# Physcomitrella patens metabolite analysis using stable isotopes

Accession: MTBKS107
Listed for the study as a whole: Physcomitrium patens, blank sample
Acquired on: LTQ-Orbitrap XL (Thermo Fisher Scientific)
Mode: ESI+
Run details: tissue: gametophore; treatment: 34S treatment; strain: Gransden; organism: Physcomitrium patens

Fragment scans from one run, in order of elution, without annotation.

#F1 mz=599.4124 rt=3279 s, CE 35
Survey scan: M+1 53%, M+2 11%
181.150(2), 197.202(2), 203.185(2), 207.231(3), 209.153(4), 221.233(17), 225.249(2), 233.218(3), 235.218(2), 237.223(3), 247.277(2), 259.299(2), 263.246(2), 273.238(2), 281.239(5), 299.295(5), 313.355(2), 321.320(2), 359.299(3), 364.326(4), 365.304(2), 373.275(4), 377.269(5), 389.322(2), 391.342(5), 401.353(3), 415.368(2), 419.484(2), 423.480(3), 441.363(7), 489.369(4), 493.395(4), 507.384(100), 525.175(2), 563.407(7), 581.352(41)

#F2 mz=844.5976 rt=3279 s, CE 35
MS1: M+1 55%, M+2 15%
253.993(23), 267.279(10), 284.330(11), 323.181(18), 327.366(100), 336.304(28), 348.813(15), 361.789(27), 362.444(28), 409.283(22), 418.452(15), 452.379(27), 474.309(9), 500.655(26), 505.529(8), 512.494(29), 515.990(12), 525.639(12), 527.277(29), 528.218(82), 530.064(17), 542.541(21), 546.204(19), 555.388(47), 567.185(24), 574.210(8), 620.249(27), 645.318(22), 655.448(14), 666.705(65), 715.436(16), 756.405(25), 792.172(29), 809.976(41), 826.153(18), 828.624(32)

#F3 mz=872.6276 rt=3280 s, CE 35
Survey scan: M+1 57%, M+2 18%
261.147(1), 267.282(3), 271.322(5), 287.311(13), 295.321(2), 337.303(2), 351.292(2), 359.319(4), 361.260(100), 362.260(14), 363.412(9), 364.344(2), 365.385(3), 375.171(2), 379.305(3), 403.440(2), 431.527(2), 443.349(3), 461.397(2), 471.452(1), 489.436(2), 505.457(1), 523.270(4), 524.331(1), 537.441(2), 539.329(2), 555.550(7), 567.500(2), 572.908(1), 573.550(9), 574.449(2), 647.438(13), 648.414(4), 665.461(62), 666.520(12), 809.228(3)

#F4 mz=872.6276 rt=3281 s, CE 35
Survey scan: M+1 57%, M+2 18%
269.238(17), 271.282(4), 283.203(2), 287.211(13), 289.361(2), 359.259(6), 361.264(100), 362.234(3), 363.352(12), 365.291(2), 377.303(1), 379.389(2), 421.315(1), 431.443(2), 435.452(1), 445.434(1), 449.464(2), 461.299(1), 469.209(2), 475.305(2), 487.342(1), 489.393(1), 501.300(1), 523.286(3), 527.518(2), 537.478(1), 541.337(1), 553.507(2), 555.495(5), 573.543(9), 581.597(3), 591.451(1), 647.480(11), 665.435(65), 666.580(5), 809.288(4)

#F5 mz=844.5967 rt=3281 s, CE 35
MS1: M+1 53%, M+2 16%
248.086(6), 261.315(17), 269.257(19), 309.357(8), 334.903(25), 337.380(11), 345.317(11), 351.211(15), 357.416(7), 361.309(52), 433.420(6), 455.141(8), 479.287(13), 497.539(19), 505.225(7), 527.444(100), 538.722(32), 541.611(8), 555.761(6), 558.763(10), 599.402(9), 619.398(11), 637.600(27), 647.499(9), 655.244(13), 663.956(11), 665.447(85), 684.572(6), 749.235(9), 772.817(20), 781.367(11), 799.415(8), 808.930(48), 809.577(77), 826.818(66), 827.517(10)

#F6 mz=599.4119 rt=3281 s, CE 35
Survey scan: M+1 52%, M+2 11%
203.214(2), 207.208(3), 209.263(4), 221.174(16), 225.269(2), 235.241(2), 247.278(3), 273.015(2), 281.306(5), 285.286(2), 289.310(2), 299.369(5), 301.250(2), 311.303(3), 341.410(2), 355.084(2), 359.284(2), 364.260(4), 365.377(3), 373.302(3), 377.360(6), 389.298(2), 391.310(6), 401.423(3), 415.346(3), 417.301(2), 419.280(2), 431.320(2), 441.299(9), 489.422(4), 493.332(4), 507.380(100), 541.517(2), 545.464(2), 563.503(10), 581.412(42)

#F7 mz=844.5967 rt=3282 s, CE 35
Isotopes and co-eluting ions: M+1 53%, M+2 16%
274.334(22), 327.230(52), 335.123(71), 336.387(24), 379.766(20), 389.408(21), 397.484(26), 401.829(30), 427.117(39), 441.870(21), 457.865(22), 461.702(32), 497.519(23), 503.505(33), 527.184(100), 528.462(67), 541.006(23), 545.645(34), 554.637(33), 566.461(81), 575.755(26), 631.507(23), 637.323(33), 638.533(45), 641.428(42), 648.623(33), 656.043(26), 662.018(55), 666.649(39), 673.765(52), 711.501(46), 785.405(64), 800.756(21), 810.392(73), 827.713(61), 828.636(28)

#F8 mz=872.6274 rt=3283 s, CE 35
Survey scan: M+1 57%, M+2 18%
259.287(2), 267.337(3), 268.718(2), 271.331(5), 283.330(3), 285.190(5), 287.280(15), 295.359(2), 337.236(2), 359.335(5), 361.270(100), 362.336(12), 363.437(9), 365.335(2), 377.406(3), 379.410(2), 429.268(2), 431.317(2), 433.379(1), 447.371(1), 449.448(2), 457.486(2), 469.380(1), 489.499(1), 523.242(3), 524.283(2), 527.554(2), 555.582(4), 573.546(8), 574.541(2), 581.684(2), 647.509(10), 648.596(3), 665.475(60), 666.467(15), 809.384(3)

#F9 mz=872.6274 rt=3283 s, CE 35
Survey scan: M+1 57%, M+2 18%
267.310(4), 269.211(16), 271.292(3), 283.286(2), 285.274(8), 287.179(13), 289.316(3), 323.312(1), 337.325(1), 343.393(1), 351.326(1), 359.290(5), 361.257(100), 362.245(5), 363.305(10), 365.356(1), 375.393(1), 379.425(2), 393.347(1), 417.416(2), 431.338(1), 449.243(1), 487.417(2), 489.497(1), 513.293(1), 523.257(4), 537.504(1), 555.323(4), 573.392(6), 581.645(1), 591.401(1), 647.451(12), 648.536(2), 665.478(67), 666.562(4), 809.494(4)

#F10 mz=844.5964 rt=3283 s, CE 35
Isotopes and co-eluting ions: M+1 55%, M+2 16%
287.257(6), 327.177(21), 334.975(6), 359.312(6), 361.306(26), 401.261(9), 422.768(12), 441.133(6), 499.704(7), 527.401(100), 557.086(9), 573.450(17), 591.367(15), 609.317(7), 618.693(13), 619.541(10), 637.534(36), 661.609(15), 665.387(94), 755.586(9), 762.017(8), 776.475(11), 780.806(11), 781.626(14), 784.697(29), 791.484(14), 796.712(14), 798.240(14), 809.225(69), 809.977(8), 811.363(7), 813.658(8), 824.564(6), 825.681(20), 827.056(30), 827.868(10)

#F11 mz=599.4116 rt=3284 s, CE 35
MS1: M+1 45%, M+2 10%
197.254(2), 209.154(5), 221.263(18), 223.244(2), 225.209(2), 233.180(4), 235.238(3), 247.236(2), 261.226(2), 263.213(2), 273.288(2), 275.240(2), 281.337(6), 285.270(2), 287.191(2), 291.320(2), 299.313(5), 311.351(2), 359.386(3), 361.294(2), 364.333(4), 365.433(3), 373.441(3), 377.317(5), 389.405(2), 391.335(5), 401.396(3), 415.336(3), 419.357(3), 441.427(8), 489.404(4), 493.282(5), 507.406(100), 525.574(2), 563.443(8), 581.436(42)

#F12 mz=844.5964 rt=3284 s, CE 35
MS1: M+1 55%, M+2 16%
257.267(30), 327.316(41), 336.251(14), 346.279(18), 366.404(17), 400.939(13), 402.307(26), 431.833(17), 434.108(12), 455.229(6), 469.278(13), 491.699(14), 498.831(18), 509.731(8), 526.931(9), 527.542(99), 528.324(100), 542.678(9), 547.001(11), 581.073(14), 607.528(22), 620.022(6), 638.475(31), 656.209(12), 665.599(19), 666.716(13), 673.242(7), 691.565(17), 753.246(9), 786.151(35), 792.843(9), 800.373(24), 810.188(19), 826.786(15), 827.964(9), 829.062(8)

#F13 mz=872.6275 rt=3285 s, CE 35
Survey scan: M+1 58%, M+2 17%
267.252(4), 270.338(3), 271.323(4), 283.185(2), 285.300(5), 286.785(4), 327.236(2), 351.266(2), 359.353(5), 361.334(100), 362.309(14), 363.333(13), 364.433(2), 365.389(2), 395.360(2), 403.394(1), 417.398(2), 421.347(2), 431.505(2), 443.458(1), 449.423(2), 523.387(4), 537.505(2), 541.449(1), 553.558(2), 554.560(2), 555.570(4), 556.466(2), 573.446(8), 574.506(2), 581.560(2), 647.496(16), 648.599(3), 665.464(62), 666.528(19), 809.598(2)

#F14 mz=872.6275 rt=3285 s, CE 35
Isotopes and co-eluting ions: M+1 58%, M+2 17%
269.273(18), 285.229(5), 287.223(14), 325.355(1), 331.343(1), 359.407(5), 361.273(100), 362.279(5), 363.404(7), 365.424(1), 373.220(1), 377.362(2), 379.438(2), 395.331(1), 409.274(1), 413.398(1), 431.435(1), 435.535(1), 449.534(1), 459.528(1), 461.332(1), 471.564(1), 473.540(1), 475.094(2), 523.203(3), 527.571(1), 537.560(2), 553.359(1), 555.506(4), 573.546(7), 581.540(2), 591.632(1), 647.502(14), 665.469(70), 666.579(3), 809.246(3)

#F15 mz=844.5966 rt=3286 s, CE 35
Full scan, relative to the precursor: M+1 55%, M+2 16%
255.287(14), 295.252(14), 307.271(5), 321.813(17), 329.318(8), 359.383(5), 361.333(59), 363.355(10), 375.403(5), 393.333(8), 401.472(16), 413.274(8), 459.548(7), 489.561(15), 496.829(10), 497.582(13), 523.321(6), 527.265(91), 553.740(5), 566.250(12), 573.940(7), 627.680(15), 637.548(13), 647.633(28), 655.461(13), 665.574(100), 680.422(7), 681.616(6), 749.147(18), 763.414(7), 765.674(7), 767.787(6), 779.649(5), 799.167(13), 809.427(51), 826.981(76)

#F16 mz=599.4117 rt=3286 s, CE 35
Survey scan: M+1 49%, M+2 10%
195.247(2), 203.205(3), 207.225(3), 221.255(20), 223.254(2), 233.238(4), 235.184(2), 237.193(3), 281.240(6), 285.171(2), 289.298(3), 299.254(5), 331.224(2), 359.275(4), 364.260(5), 365.363(3), 371.381(2), 373.388(4), 377.341(6), 387.383(2), 389.290(2), 391.416(6), 401.424(3), 415.336(3), 417.341(2), 419.330(3), 441.347(7), 489.377(5), 493.448(4), 507.359(100), 525.299(2), 541.458(2), 543.441(2), 545.515(3), 563.443(10), 581.409(50)

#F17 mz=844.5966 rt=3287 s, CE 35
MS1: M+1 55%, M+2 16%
264.101(30), 308.062(14), 327.178(54), 328.241(10), 362.199(100), 422.274(11), 454.782(21), 489.579(12), 501.530(16), 511.807(15), 518.244(16), 527.312(72), 528.228(94), 533.427(32), 540.603(40), 542.446(58), 556.985(16), 611.251(9), 638.044(14), 656.568(18), 661.734(8), 666.536(92), 703.631(32), 708.028(29), 727.359(19), 746.520(10), 764.355(23), 772.545(16), 774.699(15), 782.309(19), 786.153(12), 799.441(34), 800.409(23), 809.816(46), 826.713(23), 827.941(35)

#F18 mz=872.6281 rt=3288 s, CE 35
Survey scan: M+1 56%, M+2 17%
259.164(2), 267.223(2), 269.238(17), 271.267(5), 283.271(2), 285.347(5), 287.277(13), 288.287(2), 305.328(2), 313.357(2), 335.102(2), 349.272(2), 359.361(7), 361.257(100), 362.283(17), 363.361(12), 379.468(4), 405.456(2), 431.355(2), 469.311(1), 489.368(2), 513.367(1), 523.422(4), 539.165(2), 541.484(2), 553.455(1), 555.465(8), 556.568(2), 573.491(8), 574.455(4), 581.570(3), 647.500(12), 648.627(3), 665.460(62), 666.583(17), 809.196(4)

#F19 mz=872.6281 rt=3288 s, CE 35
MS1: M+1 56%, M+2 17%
259.321(2), 267.231(4), 271.211(5), 283.294(1), 285.346(6), 287.282(16), 323.394(1), 359.309(6), 361.257(100), 362.304(3), 363.357(10), 377.318(2), 391.389(2), 393.357(1), 407.238(1), 417.400(1), 431.275(1), 443.311(1), 449.453(2), 457.356(1), 461.462(2), 463.326(1), 475.369(2), 489.405(2), 523.369(3), 527.479(2), 537.503(2), 553.468(2), 555.536(4), 567.487(2), 573.534(9), 581.384(2), 647.479(15), 665.421(68), 666.413(3), 809.297(3)

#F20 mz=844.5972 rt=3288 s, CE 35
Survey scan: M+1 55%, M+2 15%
261.170(6), 275.218(7), 321.197(7), 327.383(32), 333.216(8), 341.339(5), 361.242(62), 366.149(7), 391.326(13), 401.341(19), 403.485(4), 435.789(6), 475.458(6), 527.457(91), 529.311(5), 533.357(9), 539.440(8), 555.835(4), 560.711(13), 573.580(12), 637.486(27), 645.578(7), 647.771(13), 649.256(4), 655.521(11), 665.333(100), 666.056(20), 685.328(8), 763.534(15), 783.934(10), 785.393(9), 791.453(18), 809.340(50), 816.738(6), 826.470(23), 827.886(6)

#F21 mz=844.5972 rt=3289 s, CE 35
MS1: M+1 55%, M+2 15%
266.052(20), 309.766(41), 328.383(87), 332.710(17), 361.153(16), 362.260(16), 401.394(87), 402.375(24), 420.982(33), 424.047(48), 430.278(24), 464.004(13), 469.281(23), 487.173(10), 501.250(9), 527.392(66), 528.474(62), 529.614(14), 564.211(17), 568.113(20), 601.362(12), 638.493(100), 648.364(17), 656.467(27), 665.550(58), 666.442(58), 683.223(9), 704.584(16), 731.617(40), 763.548(31), 786.036(75), 810.186(30), 811.317(80), 826.449(18), 827.582(49), 828.227(15)

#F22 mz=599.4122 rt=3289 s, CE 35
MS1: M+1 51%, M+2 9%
197.144(3), 203.149(3), 207.111(3), 209.162(6), 221.281(18), 233.247(4), 235.228(3), 237.189(3), 247.252(3), 261.089(4), 273.344(3), 275.275(4), 281.334(7), 285.270(3), 299.236(5), 313.356(4), 341.377(2), 359.368(4), 364.376(5), 365.314(5), 373.380(5), 377.329(7), 387.353(3), 389.255(3), 391.403(7), 401.314(3), 415.306(4), 419.363(3), 423.390(3), 431.229(4), 441.395(11), 489.443(6), 493.494(4), 507.380(100), 563.480(12), 581.460(50)

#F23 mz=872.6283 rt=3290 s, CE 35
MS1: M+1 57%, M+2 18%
267.329(3), 269.332(21), 270.257(2), 271.208(6), 285.310(7), 287.124(15), 288.209(1), 289.324(2), 295.369(1), 323.342(1), 359.254(7), 361.265(100), 362.307(19), 363.351(7), 377.403(1), 379.374(2), 389.420(1), 403.469(1), 407.248(1), 409.491(2), 423.299(2), 431.052(2), 487.415(2), 489.440(2), 523.158(3), 553.515(2), 555.552(5), 573.494(7), 574.649(3), 581.617(2), 591.663(2), 647.482(12), 648.487(5), 665.436(54), 666.529(17), 809.260(2)

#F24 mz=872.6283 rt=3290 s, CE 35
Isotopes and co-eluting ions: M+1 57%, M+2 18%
269.306(16), 271.289(4), 283.178(1), 285.297(6), 287.268(14), 289.244(1), 337.369(1), 359.305(5), 361.270(100), 362.208(2), 363.398(10), 375.433(2), 377.320(2), 379.344(2), 393.424(1), 431.472(1), 443.485(2), 445.311(1), 457.462(2), 471.552(2), 473.530(1), 487.484(1), 489.489(2), 523.251(4), 527.593(2), 537.394(1), 553.511(2), 555.547(5), 567.477(1), 573.466(10), 581.409(2), 591.428(1), 647.471(14), 665.455(64), 666.645(2), 809.205(2)

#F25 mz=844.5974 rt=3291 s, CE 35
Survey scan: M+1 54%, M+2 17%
327.334(34), 335.331(15), 359.445(10), 361.374(54), 363.234(30), 397.977(10), 401.292(21), 409.425(10), 411.296(22), 449.434(12), 453.391(9), 469.315(22), 515.481(13), 527.402(100), 528.679(38), 555.427(11), 563.808(8), 564.425(8), 573.694(11), 590.642(10), 637.283(11), 641.876(13), 647.025(10), 664.807(16), 665.540(51), 668.488(16), 699.673(9), 742.081(12), 781.302(14), 786.384(13), 791.615(25), 798.627(26), 809.134(58), 809.764(15), 826.747(25), 827.513(20)

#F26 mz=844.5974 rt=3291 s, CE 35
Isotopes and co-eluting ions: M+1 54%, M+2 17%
267.943(20), 274.786(10), 313.266(11), 328.387(67), 335.136(15), 361.092(21), 362.090(15), 384.380(17), 401.289(18), 402.219(27), 437.906(12), 454.792(21), 470.561(24), 487.480(16), 515.218(15), 527.306(46), 528.183(67), 545.345(29), 579.892(10), 589.415(18), 590.586(16), 608.404(14), 655.414(10), 659.332(20), 660.768(20), 666.528(100), 693.164(11), 761.101(14), 764.230(17), 786.363(13), 791.905(10), 798.683(14), 800.466(23), 810.404(26), 827.162(25), 828.209(28)

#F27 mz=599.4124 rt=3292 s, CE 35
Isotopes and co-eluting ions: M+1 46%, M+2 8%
197.221(3), 203.150(4), 207.260(4), 209.209(5), 221.120(21), 223.218(2), 233.256(4), 237.299(3), 263.276(3), 273.254(3), 275.323(3), 281.294(9), 285.297(2), 287.297(3), 289.347(3), 299.207(8), 301.315(3), 313.221(3), 359.400(3), 364.323(5), 365.349(5), 373.399(6), 377.277(9), 389.243(3), 391.331(9), 415.487(3), 417.357(3), 431.437(4), 441.433(7), 489.481(6), 493.520(4), 507.381(100), 525.424(3), 553.343(3), 563.485(10), 581.366(53)

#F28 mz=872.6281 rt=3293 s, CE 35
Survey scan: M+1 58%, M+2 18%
267.200(5), 270.297(3), 271.286(4), 283.295(1), 285.212(5), 286.742(3), 287.342(10), 288.323(2), 293.321(2), 349.242(1), 359.369(4), 361.308(100), 362.334(14), 363.397(8), 365.401(1), 377.276(1), 403.276(1), 435.092(1), 445.380(1), 481.422(1), 485.417(1), 489.535(1), 501.359(1), 513.044(2), 523.410(2), 526.961(1), 555.413(8), 567.622(1), 573.536(7), 591.489(4), 647.452(9), 648.507(2), 664.879(5), 665.490(49), 666.526(16), 809.512(2)

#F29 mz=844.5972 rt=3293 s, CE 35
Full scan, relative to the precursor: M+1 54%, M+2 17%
267.105(12), 279.206(12), 289.208(11), 291.054(12), 327.325(89), 360.425(10), 361.292(100), 387.239(25), 400.922(15), 437.799(9), 484.361(15), 521.099(17), 527.328(88), 553.064(13), 555.438(23), 573.642(30), 581.185(10), 587.548(28), 613.233(22), 637.816(9), 647.522(19), 655.251(10), 665.398(83), 672.924(13), 691.749(16), 693.437(13), 728.089(17), 783.386(12), 791.602(10), 798.635(9), 809.335(63), 812.249(11), 813.588(11), 825.958(32), 826.750(29), 827.637(45)

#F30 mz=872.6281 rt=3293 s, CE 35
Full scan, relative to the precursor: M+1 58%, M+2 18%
259.283(2), 269.275(20), 271.326(6), 287.279(17), 289.306(2), 359.368(4), 361.315(100), 362.271(7), 363.347(11), 365.395(2), 375.280(2), 377.253(2), 379.332(3), 389.307(1), 409.384(1), 421.426(1), 443.438(1), 449.218(2), 457.350(1), 471.384(2), 487.331(1), 501.497(1), 523.356(3), 525.587(1), 527.447(1), 553.419(1), 555.588(5), 573.560(10), 581.493(3), 591.455(1), 647.438(15), 648.537(3), 665.415(67), 666.434(9), 808.789(1), 809.470(2)

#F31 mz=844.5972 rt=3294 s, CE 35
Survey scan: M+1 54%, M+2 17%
241.131(10), 270.257(17), 327.188(27), 328.240(11), 362.025(10), 458.993(16), 466.348(9), 470.101(10), 479.451(10), 517.676(12), 527.263(20), 528.363(83), 529.310(12), 539.504(18), 588.629(17), 590.546(15), 603.354(9), 619.585(20), 620.894(14), 637.636(9), 638.464(27), 656.088(9), 662.861(20), 664.676(10), 666.515(100), 687.119(14), 732.914(17), 762.237(15), 781.425(13), 782.548(17), 787.634(13), 800.337(15), 808.809(18), 810.030(14), 810.677(10), 826.796(20)

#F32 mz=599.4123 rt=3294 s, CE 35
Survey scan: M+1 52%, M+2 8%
197.236(3), 203.254(4), 207.207(5), 209.193(5), 221.204(26), 223.146(4), 233.255(5), 247.147(4), 251.272(3), 273.302(4), 281.310(7), 285.267(3), 287.320(3), 299.151(7), 311.119(4), 355.218(3), 359.220(5), 364.287(4), 365.370(4), 373.283(8), 377.315(6), 389.259(4), 391.328(10), 401.429(3), 415.359(3), 419.427(4), 431.160(4), 441.297(7), 489.408(6), 493.360(4), 507.431(100), 525.327(3), 541.426(4), 545.327(3), 563.382(13), 581.415(55)

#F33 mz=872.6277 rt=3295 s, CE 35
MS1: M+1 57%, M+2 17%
259.288(2), 267.333(4), 269.251(17), 270.298(3), 285.342(6), 287.215(16), 288.344(2), 325.319(1), 359.357(4), 361.288(100), 362.262(13), 363.301(9), 364.371(1), 375.399(2), 377.319(2), 379.325(3), 395.310(2), 423.197(1), 433.438(2), 443.413(2), 463.511(1), 489.361(2), 523.368(4), 527.299(1), 539.497(2), 555.398(7), 556.432(2), 573.452(8), 574.496(2), 581.587(3), 647.529(11), 648.631(4), 665.497(66), 666.646(11), 809.095(3), 810.272(2)

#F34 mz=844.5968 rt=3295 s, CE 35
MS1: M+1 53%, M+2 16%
257.010(7), 269.226(16), 307.229(18), 319.096(8), 320.208(9), 327.383(35), 333.386(8), 361.299(24), 373.249(11), 401.388(15), 417.475(9), 427.413(7), 459.397(8), 463.500(9), 474.100(7), 518.486(8), 527.385(92), 529.222(11), 541.625(6), 545.760(14), 554.105(12), 559.297(11), 629.047(7), 637.481(38), 643.392(7), 665.413(100), 687.764(9), 763.554(16), 781.369(9), 785.597(18), 791.881(9), 799.018(15), 808.672(32), 809.393(64), 812.788(15), 826.326(12)

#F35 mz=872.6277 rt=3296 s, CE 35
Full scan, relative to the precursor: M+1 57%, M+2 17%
259.304(2), 267.296(2), 269.243(16), 285.330(6), 287.285(14), 289.285(1), 305.373(2), 311.244(1), 323.223(2), 339.204(1), 359.377(4), 361.333(100), 362.430(7), 363.422(8), 379.438(2), 405.385(2), 417.385(1), 423.430(1), 449.226(2), 461.413(1), 471.474(1), 475.500(1), 489.413(3), 505.303(1), 507.495(1), 523.195(4), 527.374(2), 545.453(1), 555.403(5), 573.449(10), 581.563(2), 647.487(13), 648.519(2), 665.481(70), 666.577(6), 809.498(3)

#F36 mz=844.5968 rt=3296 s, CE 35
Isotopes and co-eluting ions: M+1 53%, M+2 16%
310.283(13), 313.302(23), 333.191(35), 335.407(19), 356.260(12), 401.292(60), 416.730(13), 431.513(13), 439.321(19), 479.110(27), 488.478(29), 517.978(16), 527.438(100), 528.386(87), 535.514(53), 550.880(24), 557.820(19), 573.775(20), 586.471(11), 616.897(32), 619.669(24), 627.322(20), 629.134(13), 637.158(14), 637.864(18), 643.322(13), 656.587(16), 662.779(25), 666.985(21), 704.457(42), 766.091(26), 786.595(75), 799.758(56), 800.706(18), 810.044(43), 827.338(20)

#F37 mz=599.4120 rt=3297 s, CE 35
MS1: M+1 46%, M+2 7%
197.119(3), 207.215(4), 209.141(6), 221.163(22), 223.227(3), 233.257(5), 235.231(4), 237.085(4), 251.128(3), 259.230(3), 273.215(3), 281.215(7), 287.300(4), 289.267(3), 299.325(7), 311.212(4), 355.376(3), 359.324(4), 364.378(4), 365.304(4), 373.418(6), 377.242(7), 391.346(11), 417.293(3), 419.245(3), 431.313(3), 441.320(8), 489.442(7), 493.400(4), 507.361(100), 525.350(3), 541.482(3), 545.468(3), 553.275(3), 563.354(11), 581.353(58)

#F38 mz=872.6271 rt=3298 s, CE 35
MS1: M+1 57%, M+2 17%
259.307(2), 267.335(3), 269.259(18), 270.235(2), 271.191(3), 285.175(5), 287.261(13), 288.327(2), 347.372(1), 359.287(4), 361.288(100), 362.369(12), 363.409(6), 365.416(2), 367.427(1), 379.234(2), 389.396(1), 395.392(1), 405.404(1), 447.522(1), 461.505(1), 475.523(1), 499.319(2), 523.338(4), 537.790(2), 553.434(1), 555.381(5), 556.496(1), 573.475(9), 574.531(2), 581.531(2), 647.428(13), 648.393(2), 665.441(56), 666.516(17), 809.382(2)

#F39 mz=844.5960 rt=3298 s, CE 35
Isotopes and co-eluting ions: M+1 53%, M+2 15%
333.205(19), 335.278(10), 337.655(6), 361.307(58), 363.219(10), 371.269(17), 383.439(15), 401.235(40), 425.180(17), 502.471(16), 513.367(7), 523.338(5), 527.440(34), 541.614(10), 553.346(8), 555.662(8), 619.766(13), 637.436(37), 647.691(23), 665.587(100), 683.314(8), 707.577(5), 717.664(11), 762.372(5), 773.617(7), 780.230(9), 781.489(19), 783.307(5), 784.650(13), 785.737(14), 799.714(7), 809.000(31), 809.626(23), 816.277(7), 825.733(10), 827.897(8)

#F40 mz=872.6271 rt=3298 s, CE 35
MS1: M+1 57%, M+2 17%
267.194(3), 269.276(18), 273.255(1), 279.292(1), 283.315(2), 285.289(7), 289.332(1), 291.309(1), 359.309(3), 361.299(100), 362.371(7), 363.354(8), 365.370(1), 377.352(1), 379.330(2), 405.428(1), 407.387(2), 409.292(2), 445.385(2), 475.342(1), 505.338(1), 513.395(2), 515.345(1), 523.275(5), 527.436(2), 537.591(2), 541.217(2), 555.536(6), 573.481(7), 581.282(2), 591.498(1), 647.443(13), 665.421(62), 666.535(8), 809.391(2)
